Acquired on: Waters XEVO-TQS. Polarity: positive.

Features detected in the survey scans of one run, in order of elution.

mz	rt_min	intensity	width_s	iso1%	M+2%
273.479	17.56	2.4e7	10	-	-
341.033	17.56	2.3e7	25	-	-
202.592	17.56	2.1e7	42	-	-
338.664	17.56	2.1e7	25	-	-
341.097	17.56	2.1e7	27	-	-
325.025	17.56	2.1e7	22	-	-
380.988	17.56	2.1e7	37	-	-
381.116	17.56	2.1e7	29	-	-
339.560	17.56	2.0e7	23	-	-
380.924	17.56	2.0e7	44	-	-
341.481	17.56	1.9e7	12	-	-
333.093	17.56	1.9e7	13	-	-
324.897	17.56	1.8e7	19	-	-
340.777	17.56	1.6e7	11	-	-
695.092	17.56	1.5e7	23	-	-
345.003	17.58	4.8e7	23	-	-
344.811	17.58	3.6e7	23	-	-
339.048	17.58	3.4e7	29	-	-
273.223	17.58	3.2e7	16	-	-
338.856	17.58	3.0e7	30	-	-
301.013	17.58	2.9e7	23	-	-
338.792	17.58	2.8e7	24	-	-
272.967	17.58	2.8e7	16	-	-
273.287	17.58	2.7e7	13	-	-
273.095	17.58	2.7e7	13	-	-
301.333	17.58	2.6e7	20	-	-
273.159	17.58	2.6e7	13	-	-
272.775	17.58	2.6e7	13	-	-
272.903	17.58	2.5e7	16	-	-
272.839	17.58	2.5e7	14	-	-
273.415	17.58	2.3e7	12	-	-
273.351	17.58	2.2e7	15	-	-
341.289	17.58	2.2e7	19	-	-
301.526	17.58	2.1e7	12	-	-
340.969	17.58	2.1e7	25	-	-
344.683	17.58	2.0e7	17	-	-
272.711	17.58	2.0e7	10	-	-
445.144	17.58	1.9e7	30	-	-
300.693	17.58	1.9e7	13	-	-
456.732	17.58	1.8e7	12	-	-
445.272	17.58	1.8e7	23	-	-
355.120	17.58	1.7e7	29	-	-
445.400	17.58	1.7e7	33	-	-
326.690	17.58	1.7e7	20	-	-
301.205	17.59	2.9e7	23	-	-
301.077	17.59	2.8e7	21	-	-
300.949	17.59	2.6e7	19	-	-
345.643	17.59	2.5e7	17	-	-
301.461	17.59	2.2e7	15	-	-
300.757	17.59	2.1e7	13	-	-
413.194	17.59	2.0e7	34	-	-
340.905	17.59	1.9e7	20	-	-
355.248	17.59	1.9e7	14	-	-
413.322	17.59	1.9e7	44	-	-
355.056	17.59	1.9e7	32	-	-
413.450	17.59	1.8e7	12	-	-
345.707	17.59	1.7e7	9	-	-
423.438	17.59	1.6e7	32	-	-
345.067	17.61	5.0e7	22	-	-
345.131	17.61	4.7e7	23	-	-
80.594	17.61	2.3e7	54	-	-
413.130	17.61	1.9e7	31	-	-
695.284	17.61	1.8e7	22	-	-
354.992	17.61	1.8e7	9	-	-
80.466	17.61	1.7e7	38	-	-
409.032	17.61	1.6e7	11	-	-
409.288	17.61	1.6e7	15	-	-
415.627	17.61	1.4e7	5	-	-
345.387	17.63	4.7e7	21	-	-
339.496	17.63	2.6e7	24	-	-
80.530	17.63	2.2e7	46	-	-
412.938	17.63	1.9e7	13	-	-
413.258	17.63	1.9e7	45	-	-
413.002	17.63	1.9e7	22	-	-
412.874	17.63	1.8e7	16	-	-
423.374	17.63	1.7e7	25	-	-
413.386	17.64	1.9e7	29	-	-
695.220	17.64	1.7e7	25	-	-
412.810	17.64	1.5e7	9	-	-
83.028	17.64	1.4e7	35	-	-
299.092	17.66	2.4e7	29	-	-
298.772	17.66	1.9e7	22	-	-
299.476	17.66	1.9e7	23	-	-
695.413	17.66	1.7e7	27	-	-
409.160	17.66	1.7e7	16	-	-
409.096	17.66	1.5e7	9	-	-
299.284	17.68	2.8e7	25	-	-
299.156	17.68	2.5e7	23	-	-
298.900	17.68	2.3e7	25	-	-
299.028	17.68	2.2e7	24	-	-
298.836	17.68	2.1e7	21	-	-
695.348	17.68	1.8e7	30	-	-
327.586	17.68	1.3e7	6	-	-
437.140	17.68	1.2e7	18	-	-
81.235	17.69	2.0e7	55	-	-
748.486	17.69	1.5e7	31	-	-
748.678	17.69	1.3e7	28	-	-
277.001	17.69	1.3e7	24	-	-
99.999	17.69	1.3e7	18	-	-
675.758	17.71	1.6e7	30	-	-
